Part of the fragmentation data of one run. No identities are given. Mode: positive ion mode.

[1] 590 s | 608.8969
200.9499 100
336.9287 27
226.9493 23
378.9130 13
179.1017 11
123.0413 11
252.9552 10
130.9938 10
202.9460 10
362.9369 10
268.9361 9
282.2587 9
129.9842 9
132.9908 9

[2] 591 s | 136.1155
121.0878 100
120.0782 42
106.0652 39
122.0900 19
134.0971 18
93.0699 9
102.0468 6
108.0760 6
118.0653 6
123.0953 6
125.0788 5
95.0851 5
94.0690 5
105.0561 5

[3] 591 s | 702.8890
226.9489 100
294.9373 26
430.9124 24
362.9237 23
158.9641 11
235.1193 6
364.9228 5
434.8908 5
280.8836 5
363.9359 5
566.9201 5
203.1769 5
447.9070 4
386.1718 4

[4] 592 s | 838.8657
430.9184 100
362.9272 88
226.9484 78
498.9017 29
227.9544 26
566.8756 24
634.8659 21
158.9614 20
499.8914 17
635.8947 17
294.9367 15
378.9316 14
702.8578 12
473.8908 12

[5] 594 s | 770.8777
226.9510 100
362.9265 49
294.9361 40
430.9130 38
566.8784 13
498.8296 11
498.9096 11
158.9644 10
226.8564 8
336.9271 7
385.0665 7
363.9379 7
296.8758 6
431.9229 6

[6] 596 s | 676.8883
200.9514 100
226.9539 58
158.9647 32
265.9557 31
336.9265 24
404.9169 19
673.6245 16
472.8797 13
200.9881 12
235.1264 12
362.9115 12
160.9086 12
237.1602 12
134.9997 12

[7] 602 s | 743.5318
226.9483 100
404.9146 90
336.9256 81
265.9594 76
472.8968 57
200.9497 53
158.9602 49
362.9281 36
447.9019 28
338.0215 25
650.8453 24
369.9156 24
378.9229 23
216.9188 23

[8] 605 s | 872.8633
226.9525 100
566.8911 28
498.9067 23
739.1282 19
734.7034 19
430.9162 19
667.8830 18
536.8810 17
568.9008 17
659.5972 17
181.0661 16
601.3353 16
393.3129 15
532.8903 15

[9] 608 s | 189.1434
134.0968 100
148.1111 52
149.1183 51
174.1194 31
120.0773 21
160.1137 21
164.9905 21
161.1049 20
172.1058 19
135.9906 19
117.0608 19
100.9561 17
131.0717 17
135.0965 17

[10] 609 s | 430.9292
158.9625 100
226.9539 39
159.9651 21
233.0373 15
90.9744 15
120.9065 14
311.3093 12
179.1054 9
164.9066 9
222.1541 9
160.9696 8
174.9666 8
164.1484 8
165.0881 8

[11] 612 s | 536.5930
133.0991 100
158.9650 91
129.9849 83
269.2312 68
169.0873 65
197.9689 65
309.2491 61
95.0819 60
469.3127 58
392.1027 57
281.0523 56
121.1031 55
200.9508 55
243.9453 54

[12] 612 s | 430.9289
158.9633 100
226.9527 41
90.9765 27
165.0890 20
429.3324 19
216.1538 14
159.9717 14
95.0840 12
205.1208 12
229.0363 12
311.2975 12
120.9172 12
227.9563 12
428.3575 12

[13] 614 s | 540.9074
200.9518 100
129.9868 49
158.9627 34
226.9495 29
471.3538 19
539.2912 18
106.9479 12
472.8111 12
320.8670 12
510.3602 12
174.9565 12
227.9467 12
268.9404 12
298.9311 11

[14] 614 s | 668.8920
226.9509 100
362.9256 58
430.9190 53
665.5461 44
666.5609 40
158.9626 27
394.8856 25
498.9043 23
159.9635 19
150.1364 18
466.2389 17
566.8902 17
632.6104 17
363.9350 16

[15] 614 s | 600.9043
226.9494 100
558.5588 36
158.9633 25
559.5518 25
362.9234 21
519.8593 20
295.9381 17
430.9128 16
395.3484 16
150.1218 15
222.2318 15
122.0971 14
200.9714 14
136.1144 14

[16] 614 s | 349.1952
129.9855 100
318.2059 85
171.0353 75
242.2849 75
203.1668 72
347.2487 66
230.1153 62
237.0165 62
347.3600 56
212.2124 44

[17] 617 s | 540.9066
200.9495 100
538.5845 37
158.9605 21
537.5803 19
159.1073 17
142.9376 17
109.0980 17
203.0740 17
242.9241 17
243.9447 16
503.4189 16
338.2441 16
270.3102 15
538.6187 15

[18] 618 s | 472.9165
200.9477 100
471.3138 30
226.9492 29
158.9603 27
471.3825 26
470.3402 24
470.2942 20
129.9848 20
266.9823 19
404.1852 19
243.9364 15
362.9347 15
202.9544 15
294.9287 15

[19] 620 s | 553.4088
313.1784 100
200.9524 51
216.9275 28
226.9548 26
313.1292 22
265.9596 17
314.1841 16
492.5345 15
161.0161 14
145.9629 14
427.2990 13
551.3983 13
551.6647 13
129.9811 13

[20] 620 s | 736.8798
226.9494 100
430.9054 40
158.9686 31
362.9264 26
634.8746 22
567.8937 21
499.9132 18
598.1043 17
670.6273 17
469.3224 16
531.8944 16
702.8670 16
363.9474 15
294.9641 15

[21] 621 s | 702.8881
226.9502 100
294.9403 24
158.9631 22
362.9255 21
430.9188 8
431.9175 6
364.9355 5
429.2703 5
227.9570 5
366.9305 4

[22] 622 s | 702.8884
226.9521 100
362.9297 43
294.9431 16
430.9173 15
227.9557 12
150.1349 5
363.9177 5
243.9517 4
295.1482 4

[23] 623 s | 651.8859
226.9499 100
265.9617 52
243.9389 41
264.2776 30
242.9277 29
404.9358 21
540.8924 19
245.9452 19
244.0543 19
378.9201 18
162.0421 18
200.9529 18
350.1406 17
379.9238 17

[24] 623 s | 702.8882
226.9508 100
362.9269 34
158.9619 13
430.9065 12
227.9548 10
294.9404 8
498.9082 7
336.9355 6
636.4084 5
129.9852 5
347.0178 4
90.9740 4
700.6171 4

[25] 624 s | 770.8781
226.9518 100
362.9274 90
430.9122 46
294.9405 28
158.9656 17
227.9550 14
363.9347 10
706.6230 10
246.0970 9
566.9047 8
295.9543 8
498.9050 8
432.9104 8
359.2055 8

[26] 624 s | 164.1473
135.1034 100
134.0957 80
132.0833 27
149.1201 26
107.0698 26
120.0785 19
69.9761 17
162.1249 16
94.0770 15
118.0645 15
146.0992 14
147.0863 14
122.0990 14
130.0895 13

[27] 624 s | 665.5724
226.9516 100
362.9256 39
430.9174 26
158.9628 26
663.4647 24
326.9515 22
380.8761 21
336.9380 20
243.9423 19
363.9192 19
354.9070 19
322.8583 18
629.0793 18
599.3881 18

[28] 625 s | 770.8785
226.9498 100
362.9250 63
430.9158 37
158.9589 17
294.9376 15
706.6228 10
498.9071 9
364.9298 9
227.9514 7
484.9496 6
431.9369 6
420.8893 6
389.2946 6
447.8802 6

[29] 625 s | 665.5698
226.9503 100
158.9627 73
362.9257 64
430.9149 57
294.9360 36
563.3235 29
663.6112 29
662.4991 29
216.9127 27
450.9187 25
529.2680 24
200.9497 23
600.8336 23
413.2578 23

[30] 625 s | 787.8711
226.9496 100
379.9143 62
430.9161 44
362.9219 44
447.9244 36
515.8984 28
404.9105 24
406.2465 24
353.0632 23
446.9053 23
385.2917 21
449.8923 21
381.9239 20
498.8980 20

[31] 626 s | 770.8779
226.9515 100
362.9290 60
430.9131 39
158.9628 18
498.9119 12
294.9389 12
705.6489 8
566.8839 8
296.9515 7
299.2021 6
385.2388 6
548.1348 6
582.8594 6
247.1628 6

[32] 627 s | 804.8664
226.9491 100
430.9135 43
362.9251 41
158.9620 31
472.8963 30
667.5461 27
498.9004 22
566.8801 21
243.9444 20
666.5603 20
770.8682 18
669.2111 18
702.8718 18
801.5937 17

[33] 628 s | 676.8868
336.9277 100
404.9120 59
472.9030 56
226.9509 42
158.9697 37
200.9523 36
540.9030 28
268.9417 25
402.9422 25
430.9166 22
673.6435 22
339.0527 21
362.9326 21
430.9546 21

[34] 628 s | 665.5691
226.9529 100
200.9562 38
158.9631 24
362.9231 20
243.9416 17
662.4620 17
129.9924 15
662.7268 15
281.2718 14
423.1690 13
218.9219 13
294.9558 13
90.9894 12
416.8713 12

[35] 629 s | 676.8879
404.9124 100
336.9259 69
472.9059 40
226.9515 35
265.9588 34
406.9506 28
540.8989 24
539.3307 23
430.9254 23
312.9368 21
673.6505 20
540.3804 19
241.9216 19
544.8727 19

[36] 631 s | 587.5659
226.9515 100
254.1062 48
265.9649 43
158.9673 42
404.9123 40
301.1459 40
200.9476 38
362.9218 36
169.0930 35
405.0365 35
176.9407 34
434.4467 33
123.1211 32
253.1047 32

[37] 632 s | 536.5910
265.9611 100
200.9505 89
223.1536 77
226.9513 76
471.3282 70
119.0846 68
197.1314 64
363.2130 64
474.3056 63
222.1469 62
183.1057 59
295.1042 59
197.9700 57
132.9879 56

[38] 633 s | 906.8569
430.9100 100
498.8983 52
362.9269 51
566.8909 43
226.9480 28
431.9117 25
158.9623 23
625.9089 20
625.2786 19
744.8781 17
294.9307 16
430.8392 15
681.5236 14
323.9261 14

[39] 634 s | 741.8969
226.9489 100
200.9465 75
336.9248 51
265.9639 47
404.9042 41
430.9210 27
514.8857 27
472.9006 24
580.8771 22
362.9392 20
185.0738 20
364.9286 20
200.9890 20
219.1399 20

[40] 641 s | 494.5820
242.2716 100
226.9493 97
216.9197 88
156.1399 80
158.9666 73
433.3077 70
195.0977 62
492.2320 61
262.8481 56
269.2201 55
310.3335 53
270.3021 51
310.9087 50
320.2564 48

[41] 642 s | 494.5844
293.1493 100
467.5436 90
243.0928 87
226.9508 80
298.3344 77
492.9511 70
431.4199 68
232.0624 57
351.2115 54
488.5643 51
219.2088 48
385.1557 46
437.2557 42
478.5337 42

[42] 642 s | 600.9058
226.9494 100
362.9218 64
430.9120 41
294.9385 38
559.5614 38
498.9050 23
159.0026 22
274.1666 20
379.2727 20
396.8871 17
258.9194 17
481.3153 16
437.1808 15
311.9302 15

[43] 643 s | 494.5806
226.9530 100
317.1304 91
158.9659 88
282.3142 81
455.3346 74
491.0755 73
166.0825 68
216.9264 68
155.0833 65
381.2529 60
123.0407 59
291.0449 59
424.2414 55
272.2827 53

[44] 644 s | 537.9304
200.9489 100
129.9851 60
265.9652 29
158.9577 27
336.9352 21
496.1693 20
161.1340 19
226.9507 19
536.4194 19
298.9133 18
268.2094 18
535.4225 18
477.2769 16
185.1301 16

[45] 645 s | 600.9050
226.9487 100
362.9239 49
227.9524 35
498.8870 28
430.9124 25
158.9599 23
558.5589 18
566.8631 18
465.2186 15
200.9521 14
379.9286 14
295.9338 14
543.4835 14
177.0451 13

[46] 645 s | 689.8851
226.9458 100
216.9196 30
352.8934 27
150.1245 20
404.9090 20
404.2365 18
336.9503 17
336.9208 17
158.9836 17
606.2859 16
538.2903 16
687.6541 15
158.9574 15
420.8777 15

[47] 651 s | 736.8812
226.9517 100
362.9255 54
430.9148 34
158.9643 29
566.9033 23
498.9041 19
598.1304 16
567.0341 15
294.9516 15
363.9314 13
667.5595 13
598.8802 13
393.9073 13
265.9608 12

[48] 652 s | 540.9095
200.9512 100
158.9628 21
132.9816 16
539.3572 16
129.9812 16
502.5080 14
310.9206 14
122.1134 13
270.9815 13
336.9092 13
193.1249 12
243.9332 12
277.2119 12
199.9830 11

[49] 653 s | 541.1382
200.9490 100
134.9964 23
226.9444 22
504.3488 14
218.0957 13
106.9490 12
362.9399 12
227.9477 12
298.9285 11
158.9674 11
277.1893 11
129.9876 11
270.9884 10
464.5132 10

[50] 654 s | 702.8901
226.9511 100
362.9240 27
430.9129 19
158.9637 13
227.9499 9
294.9344 7
700.6143 5
439.2035 4
347.2984 4

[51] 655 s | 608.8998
200.9506 100
226.9489 89
404.9189 81
336.9243 62
362.9312 32
201.0011 24
271.0184 24
605.5754 24
265.9630 23
401.9479 22
472.9116 22
337.0750 21
268.9350 20
590.6298 19

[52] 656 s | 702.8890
226.9489 100
362.9250 30
158.9649 28
430.9128 23
227.9499 13
294.9386 11
228.9506 8
363.9202 7
566.8744 6
498.9033 6
485.2562 4

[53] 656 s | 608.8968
200.9504 100
265.9620 41
226.9498 28
158.9642 28
201.9524 25
135.0043 21
175.0324 19
228.9653 19
432.9041 17
303.0687 16
270.9656 16
363.9570 16
129.9891 15
336.9204 15

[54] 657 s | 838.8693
362.9250 100
226.9489 83
430.9119 78
498.9020 32
634.8795 16
566.8917 13
363.9324 13
294.9354 13
158.9620 13
432.9000 12
499.9022 11
702.8623 11
431.9170 11
307.9127 8

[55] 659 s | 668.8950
226.9507 100
666.5482 35
665.5365 24
430.9200 22
362.9280 20
634.8736 17
294.9411 15
425.8829 11
159.9690 11
228.9424 11
242.9017 10
567.8878 10
431.9113 10
446.8766 10

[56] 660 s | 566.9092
226.9499 100
158.9622 40
227.9566 16
90.9787 5
481.0392 5
228.9494 4
294.9395 4
390.3042 4

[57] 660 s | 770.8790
226.9489 100
362.9250 52
430.9143 37
158.9640 17
294.9359 15
431.9144 11
227.9526 11
295.9510 8
498.9001 8
363.9143 7
702.8707 6
216.9159 6
430.8403 6
434.4584 6

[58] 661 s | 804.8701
226.9485 100
430.9087 72
362.9194 57
530.8440 37
770.8503 27
498.8836 26
770.9003 23
462.8936 19
532.9094 19
605.9272 19
634.8768 19
801.6347 19
158.9645 18
736.8521 17

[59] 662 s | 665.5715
226.9508 100
158.9654 58
294.9521 40
362.9315 37
663.4810 26
200.9605 25
264.2667 24
487.2820 22
431.9173 18
329.0494 18
352.8106 18
282.9395 18
335.2554 18
120.0057 17

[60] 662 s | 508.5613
174.9561 100
466.5126 97
250.9381 82
371.1627 82
158.9615 79
478.4392 77
505.3355 75
133.1031 69
254.2879 69
451.5084 69
106.9476 67
256.2616 67
208.2355 66
226.9593 66

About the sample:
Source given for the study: Scleractinia
Mass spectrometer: maXis
Preparation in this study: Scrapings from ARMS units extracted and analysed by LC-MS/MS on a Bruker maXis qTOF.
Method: maXis qTOF LC-MS
Setting: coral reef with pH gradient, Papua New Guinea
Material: ARMS unit scrapings
Data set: Papua New Guinea pH gradient ARMS
Repository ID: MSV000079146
